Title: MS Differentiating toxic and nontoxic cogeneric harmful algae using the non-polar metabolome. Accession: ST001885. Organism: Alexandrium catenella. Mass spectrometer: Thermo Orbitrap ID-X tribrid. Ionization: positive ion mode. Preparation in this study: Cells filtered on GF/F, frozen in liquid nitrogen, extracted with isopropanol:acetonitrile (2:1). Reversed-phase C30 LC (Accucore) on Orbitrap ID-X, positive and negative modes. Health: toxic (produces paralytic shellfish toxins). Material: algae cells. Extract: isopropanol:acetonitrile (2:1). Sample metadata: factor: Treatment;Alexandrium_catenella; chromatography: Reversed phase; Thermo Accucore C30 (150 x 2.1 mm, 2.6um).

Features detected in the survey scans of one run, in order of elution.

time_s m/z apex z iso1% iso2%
410 885.717 4.2e5 - - -
410 1020.789 2.7e6 1 63 -
410 958.749 2.1e6 1 74 -
410 986.767 1.7e6 1 67 -
410 1064.849 1.7e6 - - -
410 874.713 1.5e6 1 56 -
410 1079.868 8.8e5 - - -
410 965.764 7.8e5 - - -
410 1627.115 6.4e5 1 118 -
410 991.721 6.1e5 1 86 -
410 1034.839 5.8e5 - - -
410 860.733 5.5e5 - - -
410 880.703 5.3e5 - - -
410 981.716 4.8e5 - - -
410 1066.856 4.4e5 - - -
410 663.454 4.3e5 - - -
411 1044.771 4.3e6 1 61 21
411 614.572 3.4e6 1 37 -
411 1007.289 2.2e6 1 77 50
411 619.527 1.4e6 - - -
411 834.682 1.2e6 1 55 -
411 1216.065 1.1e6 - - -
411 1090.864 1.0e6 1 69 39
411 764.640 8.3e5 - - -
411 1220.366 6.4e5 - - -
411 955.699 6.4e5 1 90 -
411 1104.880 6.3e5 1 94 -
411 834.716 5.8e5 - - -
411 891.691 5.0e5 - - -
411 537.572 3.7e6 1 27 -
411 954.755 3.1e6 1 61 26
411 1005.715 2.7e6 1 64 27
411 624.677 2.0e6 1 39 -
411 968.771 1.9e6 1 69 -
411 860.698 1.8e6 1 53 19
411 1070.838 1.7e6 1 71 24
411 638.692 1.5e6 1 42 -
411 930.777 1.2e6 1 75 -
411 912.708 1.1e6 1 80 -
411 1084.854 1.0e6 1 76 -
411 896.677 9.9e5 1 65 -
411 889.632 9.5e5 1 66 -
411 640.588 9.4e5 - - -
411 579.535 7.2e5 - - -
411 904.761 7.1e5 1 76 -
411 944.791 6.9e5 1 84 -
411 770.687 5.9e5 - - -
411 1009.310 4.8e5 - - -
411 1172.927 4.4e5 - - -
412 1122.785 4.7e6 1 70 25
412 796.703 1.6e6 1 48 -
412 838.713 1.5e6 1 77 -
412 1203.920 6.7e5 - - -
412 1031.731 6.1e5 - - -
412 1097.858 5.4e5 - - -
412 1096.854 4.8e5 - - -
412 939.647 4.3e6 1 70 -
412 963.727 3.4e6 1 36 -
412 910.749 2.1e6 1 61 -
412 1851.349 1.1e6 1 120 -
412 1214.973 5.1e5 1 116 -
413 859.659 2.8e6 - - -
413 1146.818 1.5e6 1 79 -
413 922.692 1.3e6 1 93 26
413 816.672 1.2e6 1 58 -
413 1197.837 1.1e6 1 41 -
413 870.661 9.5e5 - - -
413 1196.834 8.7e5 - - -
413 991.758 6.3e5 - - -
413 938.780 6.2e5 - - -
413 1700.291 5.4e5 - - -
413 1178.865 5.1e5 - - -
413 1749.303 4.1e6 1 139 82
413 541.425 1.1e6 1 36 -
413 946.692 1.1e6 1 74 -
413 874.692 1.0e6 1 81 -
413 338.342 7.2e5 - - -
413 977.742 6.6e5 - - -
413 815.619 5.3e5 - - -
413 946.807 5.1e5 - - -
413 1022.754 4.8e5 - - -
414 826.714 4.8e6 1 59 15
414 842.686 4.4e6 1 46 13
414 888.708 3.9e6 1 54 28
414 995.774 2.9e6 - - -
414 850.713 2.4e6 1 70 16
414 1652.211 2.1e6 1 130 77
414 1065.852 1.6e6 - - -
414 820.646 1.6e6 - - -
414 821.649 1.5e6 - - -
414 912.765 1.5e6 1 52 -
414 874.675 1.3e6 - - -
414 928.761 1.3e6 - - -
414 868.703 1.1e6 1 78 -
414 1078.864 1.1e6 - - -
414 831.670 1.1e6 - - -
414 1673.272 1.0e6 1 103 49
414 960.765 9.7e5 1 64 -
414 1754.258 8.8e5 1 147 86
414 1052.792 7.6e5 - - -
414 1371.031 7.3e5 1 111 -
414 881.684 7.0e5 1 70 -
414 926.780 7.0e5 - - -
414 864.729 7.0e5 - - -
414 853.574 6.8e5 1 66 -
414 905.588 5.5e5 - - -
414 980.755 5.4e5 - - -
414 825.661 5.3e5 - - -
414 1054.843 5.1e5 - - -
414 1036.818 5.1e5 - - -
414 1706.166 4.3e5 - - -
415 914.745 2.1e6 - - -
415 928.739 2.0e6 1 60 19
415 890.745 1.9e6 1 68 -
415 978.812 1.4e6 1 59 -
415 960.823 1.0e6 1 66 -
415 1413.079 9.7e5 1 57 -
415 1096.802 9.1e5 1 72 32
415 873.718 8.9e5 - - -
415 948.729 8.1e5 - - -
415 770.630 7.8e5 - - -
415 846.661 7.4e5 - - -
415 1166.865 3.1e6 1 68 -
415 1010.781 2.6e6 1 85 -
415 942.755 1.5e6 1 58 -
415 1172.906 1.4e6 1 92 52
415 932.734 1.2e6 1 74 -
415 890.687 7.2e5 - - -
415 993.831 7.0e5 - - -
415 992.828 6.4e5 - - -
415 1183.892 6.2e5 1 73 -
415 808.645 5.8e5 - - -
415 952.781 5.5e5 - - -
415 913.689 4.6e5 - - -
415 361.222 4.2e5 - - -
416 954.718 7.4e5 1 88 -
416 863.616 6.7e5 - - -
416 1202.917 6.7e5 - - -
416 751.562 4.8e5 - - -
416 1029.795 4.5e5 - - -
416 1053.795 4.2e5 - - -
416 1214.863 6.5e5 - - -
416 279.159 6.3e5 - - -
416 1478.090 4.8e5 1 84 -
416 436.342 4.6e5 - - -
417 1192.881 4.2e6 1 86 32
417 905.684 1.9e6 1 50 18
417 1209.908 1.4e6 1 57 -
417 1010.838 1.2e6 1 67 -
417 780.629 1.2e6 1 75 -
417 994.786 7.6e5 1 78 -
417 1179.919 6.8e5 - - -
417 984.823 5.9e5 1 95 -
417 1066.845 4.7e5 - - -
417 931.700 3.3e6 1 69 20
417 968.770 3.0e6 1 79 -
417 982.749 2.7e6 1 82 -
417 889.632 2.5e6 1 57 19
417 371.316 1.7e6 - - -
417 996.823 1.6e6 1 64 29
417 860.734 1.6e6 1 54 -
417 768.672 1.0e6 1 48 -
417 980.770 8.6e5 1 82 -
417 810.719 8.1e5 1 73 -
417 1052.828 7.2e5 1 104 -
417 1292.385 5.3e5 1 109 -
417 1116.880 5.2e5 - - -
417 835.722 4.6e5 - - -
417 914.720 4.6e5 - - -
417 1827.350 4.5e5 1 128 -
417 929.189 4.5e5 - - -
417 861.636 4.2e5 - - -
418 965.663 4.7e6 1 67 27
418 988.739 3.5e6 - - -
418 794.687 1.8e6 1 50 -
418 1008.765 1.2e6 1 71 -
418 796.645 9.0e5 1 63 -
418 972.707 6.8e5 - - -
418 553.441 6.2e5 - - -
418 1017.774 4.7e5 - - -
418 972.786 4.5e5 - - -
418 862.692 3.9e6 1 85 -
418 946.771 3.6e6 1 66 -
418 1081.308 3.3e6 1 90 77
418 1016.849 2.9e6 1 54 22
418 840.729 2.2e6 1 56 16
418 902.736 1.9e6 - - -
418 1313.048 1.6e6 1 118 33
418 1030.864 1.5e6 1 73 -
418 970.807 1.0e6 1 71 -
418 948.708 9.9e5 1 82 46
418 1777.333 8.3e5 1 155 73
418 896.677 7.5e5 1 58 -
418 1097.322 6.7e5 - - -
418 1366.093 5.6e5 - - -
418 1067.847 4.6e5 - - -
419 978.833 4.1e6 1 66 24
419 925.711 1.6e6 1 85 -
419 1271.001 9.7e5 1 78 29
419 976.818 9.6e5 1 66 -
